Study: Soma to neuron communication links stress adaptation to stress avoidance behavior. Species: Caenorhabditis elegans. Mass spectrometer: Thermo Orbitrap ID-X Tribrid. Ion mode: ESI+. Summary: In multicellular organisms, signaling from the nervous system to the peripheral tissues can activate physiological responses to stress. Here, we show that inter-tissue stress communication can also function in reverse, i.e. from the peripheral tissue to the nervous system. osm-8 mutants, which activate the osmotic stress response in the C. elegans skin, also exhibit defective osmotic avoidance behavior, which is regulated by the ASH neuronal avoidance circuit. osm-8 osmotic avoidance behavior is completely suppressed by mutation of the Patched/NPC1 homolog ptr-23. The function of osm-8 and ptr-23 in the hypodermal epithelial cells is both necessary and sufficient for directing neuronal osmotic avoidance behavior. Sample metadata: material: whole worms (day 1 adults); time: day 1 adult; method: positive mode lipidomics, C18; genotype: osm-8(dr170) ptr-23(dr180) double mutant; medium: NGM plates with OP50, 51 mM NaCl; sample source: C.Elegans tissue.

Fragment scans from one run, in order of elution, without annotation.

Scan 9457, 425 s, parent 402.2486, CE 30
Intense [over 50%]: 51.5572, 58.4787, 88.1119, 97.5460, 133.2964, 165.7844, 217.9309, 362.1835

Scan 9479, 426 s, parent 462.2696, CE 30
Intense [over 50%]: 58.6124, 65.3711, 88.1116, 135.8544, 391.5981

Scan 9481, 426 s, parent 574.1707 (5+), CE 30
Intense [over 50%]: 574.1725
Moderate [10 to 50%]: 216.1243, 334.7297, 401.8798

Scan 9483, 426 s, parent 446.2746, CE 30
Intense [over 50%]: 88.1122
Moderate [10 to 50%]: 76.9426, 79.9875

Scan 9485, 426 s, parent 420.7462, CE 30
Intense [over 50%]: 59.0603, 88.1124, 99.0428, 233.9435

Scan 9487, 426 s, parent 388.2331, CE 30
Intense [over 50%]: 88.1119
Moderate [10 to 50%]: 55.5979, 57.3554, 59.0604, 79.7176, 201.7342, 342.1258

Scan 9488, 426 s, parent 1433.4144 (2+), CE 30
Intense [over 50%]: 1433.4200
Moderate [10 to 50%]: 216.1227, 285.1806, 367.2607, 385.2696
Faint [up to 10%]: 202.1078, 284.1872, 298.2028, 324.2143, 467.3507, 485.2809, 499.2991, 568.3611, 581.3835, 750.5068, 850.5428, 851.5504, 933.6204, 1043.1587, 1061.4376, 1084.7202, 1134.7230, 1184.7648, 1382.8851, 1383.3434, 1833.0903, 2209.7307, 2285.4507

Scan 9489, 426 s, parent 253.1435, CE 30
Intense [over 50%]: 83.0860, 97.0322, 191.8417, 197.9648

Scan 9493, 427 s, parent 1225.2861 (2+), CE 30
Intense [over 50%]: 641.4507, 765.4550, 824.5200
Moderate [10 to 50%]: 189.0429, 317.5723, 567.0936, 602.9575, 642.4611, 652.2076, 811.2657, 1111.8198, 1771.0319, 1893.9445, 1971.1011

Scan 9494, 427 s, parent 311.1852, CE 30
Intense [over 50%]: 90.4218, 106.9333

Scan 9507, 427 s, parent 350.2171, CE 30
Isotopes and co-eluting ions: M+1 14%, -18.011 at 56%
Intense [over 50%]: 75.8517, 81.4691, 123.0807, 130.3175, 167.0299, 184.4116

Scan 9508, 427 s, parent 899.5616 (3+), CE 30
Intense [over 50%]: 216.1230, 899.5637
Moderate [10 to 50%]: 202.1075, 285.1825, 298.2017, 485.2782, 533.3391, 827.8582, 828.5262, 1199.7493, 1200.2443, 1200.7426
Faint [up to 10%]: 217.1274, 284.1857, 391.7434, 432.7867, 499.3057, 533.8389, 568.3630, 674.9216, 816.5197, 817.0192, 828.1920, 982.5789, 983.5931, 1051.6467, 1265.7638, 1548.9333

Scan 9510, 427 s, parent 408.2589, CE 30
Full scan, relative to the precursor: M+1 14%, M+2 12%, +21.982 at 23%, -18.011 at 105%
Intense [over 50%]: 75.9699, 123.9617, 320.7418, 360.6906

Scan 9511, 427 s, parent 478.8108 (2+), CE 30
Intense [over 50%]: 114.8332, 120.1991, 123.1166, 141.3266, 180.1684, 202.1066, 293.0686, 375.0582

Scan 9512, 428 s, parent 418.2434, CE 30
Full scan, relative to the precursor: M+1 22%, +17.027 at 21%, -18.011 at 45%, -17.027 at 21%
Intense [over 50%]: 84.9017, 88.1118, 271.3416, 384.7006

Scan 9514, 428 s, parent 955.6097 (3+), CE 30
Intense [over 50%]: 955.6166
Moderate [10 to 50%]: 202.1077, 216.1225, 284.1868, 285.1816, 298.2025, 367.2600, 426.2729, 476.3194, 485.2845, 499.3036, 567.3624, 709.4540, 759.4954, 768.4676, 817.2080, 850.5413, 855.5482, 884.5737, 884.8968, 922.5718, 1151.7485, 1284.8246
Faint [up to 10%]: 385.2698, 568.3633, 608.8999, 1265.7440, 1434.9143

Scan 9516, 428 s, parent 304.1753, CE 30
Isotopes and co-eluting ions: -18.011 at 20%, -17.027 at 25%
Intense [over 50%]: 97.6147, 186.5438, 187.4601, 230.3781

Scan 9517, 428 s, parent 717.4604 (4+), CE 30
Intense [over 50%]: 717.4607
Moderate [10 to 50%]: 216.1241, 284.1881, 284.6843, 426.2734, 485.2850, 568.3625, 663.6810
Faint [up to 10%]: 202.1069, 285.1837, 325.7258, 334.7283, 476.3198, 533.3268, 534.3597, 534.6983, 601.0580, 601.7214, 613.4062, 639.0770, 663.4414, 664.1841, 768.4713, 856.8782, 857.2220, 859.5666, 868.5571, 917.0721

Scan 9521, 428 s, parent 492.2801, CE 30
Intense [over 50%]: 58.2699, 59.0604, 99.5498, 102.1279, 113.0599

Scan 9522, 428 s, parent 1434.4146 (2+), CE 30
Intense [over 50%]: 1434.4198
Moderate [10 to 50%]: 202.1074, 216.1228, 285.1824, 286.1858, 298.2045, 568.3632
Faint [up to 10%]: 198.9739, 284.1863, 293.6033, 314.6612, 364.4859, 367.2610, 485.2886, 1326.8751, 2287.4482

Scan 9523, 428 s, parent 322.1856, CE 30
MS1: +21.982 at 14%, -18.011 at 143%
Intense [over 50%]: 50.5638, 50.5668, 55.6373, 84.7814, 120.2532

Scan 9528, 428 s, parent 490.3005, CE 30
Intense [over 50%]: 88.1122
Moderate [10 to 50%]: 73.7631, 99.0423, 124.5998, 235.1720

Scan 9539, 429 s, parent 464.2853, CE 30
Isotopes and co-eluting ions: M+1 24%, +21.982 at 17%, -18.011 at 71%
Intense [over 50%]: 64.4181, 114.3814, 147.6597, 217.7248

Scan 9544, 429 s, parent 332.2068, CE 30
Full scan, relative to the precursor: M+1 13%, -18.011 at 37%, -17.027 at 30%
Intense [over 50%]: 51.7675, 61.6499, 87.4172, 88.1122, 88.1673, 141.4491, 156.4509, 169.0865, 316.2519

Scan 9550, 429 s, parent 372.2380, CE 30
Intense [over 50%]: 88.1122
Moderate [10 to 50%]: 105.3500, 153.4047, 163.2922

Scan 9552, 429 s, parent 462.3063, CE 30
Intense [over 50%]: 52.8947, 57.0512, 73.0834, 88.1121, 97.0643, 102.1280, 178.8179

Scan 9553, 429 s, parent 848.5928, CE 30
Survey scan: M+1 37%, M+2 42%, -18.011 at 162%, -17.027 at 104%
Intense [over 50%]: 184.0734
Faint [up to 10%]: 224.2630, 285.8600, 316.9514, 665.4644

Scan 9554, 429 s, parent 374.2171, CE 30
Intense [over 50%]: 63.8519, 88.1120, 131.6175
Moderate [10 to 50%]: 58.7133

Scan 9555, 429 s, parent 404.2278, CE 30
Intense [over 50%]: 88.1124, 102.1277
Moderate [10 to 50%]: 68.0161, 71.9409

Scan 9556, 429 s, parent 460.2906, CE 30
Intense [over 50%]: 119.0855, 159.0656, 383.3114
Moderate [10 to 50%]: 59.0604, 88.1126, 412.3256
